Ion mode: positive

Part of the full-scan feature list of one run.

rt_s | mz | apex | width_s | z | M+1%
941 | 624.626 | 7.8e1 | 3 | - | -
941 | 579.556 | 7.6e1 | 4 | - | -
941 | 453.781 | 4.4e1 | 14 | - | -
942 | 576.538 | 1.3e2 | 26 | - | -
942 | 453.396 | 9.6e1 | 7 | - | -
942 | 384.338 | 6.8e1 | 6 | - | -
942 | 597.488 | 6.7e1 | 4 | - | -
942 | 483.457 | 6.4e1 | 6 | - | -
942 | 446.343 | 4.8e1 | 4 | - | -
942 | 660.484 | 4.5e1 | 6 | - | -
942 | 485.482 | 3.7e1 | 6 | - | -
942 | 592.569 | 1.3e2 | 4 | - | -
942 | 479.421 | 1.1e2 | 8 | - | -
942 | 530.442 | 9.5e1 | 3 | - | -
942 | 631.593 | 5.3e1 | 3 | - | -
942 | 672.640 | 5.3e1 | 5 | - | -
942 | 339.270 | 4.2e1 | 3 | - | -
942 | 368.299 | 3.7e1 | 6 | - | -
943 | 664.658 | 7.2e1 | 23 | - | -
943 | 635.618 | 5.7e1 | 18 | - | -
943 | 483.366 | 4.8e1 | 4 | - | -
943 | 291.246 | 4.8e1 | 12 | - | -
943 | 444.345 | 4.5e1 | 10 | - | -
943 | 597.613 | 4.3e1 | 9 | - | -
943 | 339.264 | 3.9e1 | 8 | - | -
943 | 381.327 | 3.2e1 | 7 | - | -
943 | 526.426 | 1.4e2 | 13 | - | -
943 | 423.351 | 1.1e2 | 11 | - | -
943 | 438.380 | 1.1e2 | 12 | - | -
943 | 380.318 | 8.9e1 | 11 | - | -
943 | 624.625 | 8.2e1 | 3 | - | -
943 | 411.357 | 7.8e1 | 7 | - | -
943 | 407.332 | 5.9e1 | 18 | - | -
943 | 716.551 | 5.9e1 | 8 | - | -
943 | 149.022 | 5.6e1 | 20 | - | -
943 | 486.498 | 4.5e1 | 6 | - | -
943 | 514.523 | 4.3e1 | 14 | - | -
944 | 660.638 | 6.3e1 | 5 | - | -
944 | 678.245 | 4.4e1 | 8 | - | -
944 | 102.090 | 3.4e1 | 12 | - | -
944 | 406.329 | 3.2e1 | 3 | - | -
944 | 574.514 | 1.3e2 | 4 | - | -
944 | 493.442 | 1.0e2 | 5 | - | -
944 | 507.453 | 1.0e2 | 19 | - | -
944 | 501.402 | 9.5e1 | 22 | - | -
944 | 462.383 | 7.3e1 | 8 | - | -
944 | 703.530 | 5.5e1 | 7 | - | -
944 | 486.380 | 5.5e1 | 3 | - | -
944 | 678.682 | 4.9e1 | 7 | - | -
944 | 677.656 | 4.0e1 | 3 | - | -
945 | 435.360 | 1.1e2 | 20 | - | -
945 | 646.616 | 9.3e1 | 14 | - | -
945 | 567.547 | 9.2e1 | 5 | - | -
945 | 545.461 | 8.6e1 | 6 | - | -
945 | 422.356 | 8.3e1 | 12 | - | -
945 | 599.494 | 8.2e1 | 12 | - | -
945 | 626.540 | 7.8e1 | 4 | - | -
945 | 415.300 | 5.8e1 | 6 | - | -
945 | 692.677 | 4.7e1 | 5 | - | -
945 | 494.807 | 4.7e1 | 12 | - | -
945 | 702.670 | 4.4e1 | 6 | - | -
945 | 611.629 | 4.3e1 | 3 | - | -
945 | 286.912 | 3.4e1 | 5 | - | -
945 | 540.537 | 1.3e2 | 14 | 1 | 46
945 | 620.598 | 1.1e2 | 33 | - | -
945 | 490.417 | 1.0e2 | 19 | - | -
945 | 618.581 | 1.0e2 | 26 | - | -
945 | 481.431 | 1.0e2 | 5 | - | -
945 | 515.422 | 8.6e1 | 3 | - | -
945 | 617.565 | 6.5e1 | 11 | - | -
945 | 533.376 | 6.5e1 | 6 | - | -
945 | 384.344 | 5.8e1 | 11 | - | -
945 | 640.545 | 5.8e1 | 5 | - | -
945 | 472.365 | 5.2e1 | 4 | - | -
945 | 556.572 | 4.6e1 | 4 | - | -
945 | 282.272 | 4.1e1 | 6 | - | -
945 | 675.636 | 3.4e1 | 5 | - | -
946 | 445.326 | 1.3e2 | 22 | - | -
946 | 634.618 | 1.1e2 | 19 | - | -
946 | 453.406 | 1.0e2 | 4 | - | -
946 | 547.484 | 1.0e2 | 9 | - | -
946 | 499.396 | 8.6e1 | 13 | - | -
946 | 511.501 | 7.1e1 | 3 | - | -
946 | 595.589 | 6.4e1 | 5 | - | -
946 | 603.558 | 6.1e1 | 2 | - | -
946 | 527.535 | 5.7e1 | 16 | - | -
946 | 365.276 | 5.2e1 | 7 | - | -
946 | 669.287 | 5.1e1 | 8 | - | -
946 | 313.235 | 5.1e1 | 5 | - | -
946 | 595.464 | 4.0e1 | 3 | - | -
946 | 336.285 | 3.9e1 | 3 | - | -
946 | 498.397 | 1.1e2 | 6 | - | -
946 | 464.403 | 9.0e1 | 10 | - | -
946 | 502.415 | 7.1e1 | 3 | - | -
946 | 497.373 | 6.2e1 | 8 | - | -
946 | 555.553 | 5.9e1 | 12 | - | -
946 | 630.470 | 4.6e1 | 4 | - | -
946 | 751.504 | 4.5e1 | 10 | - | -
946 | 341.273 | 4.5e1 | 3 | - | -
947 | 565.531 | 1.1e2 | 3 | - | -
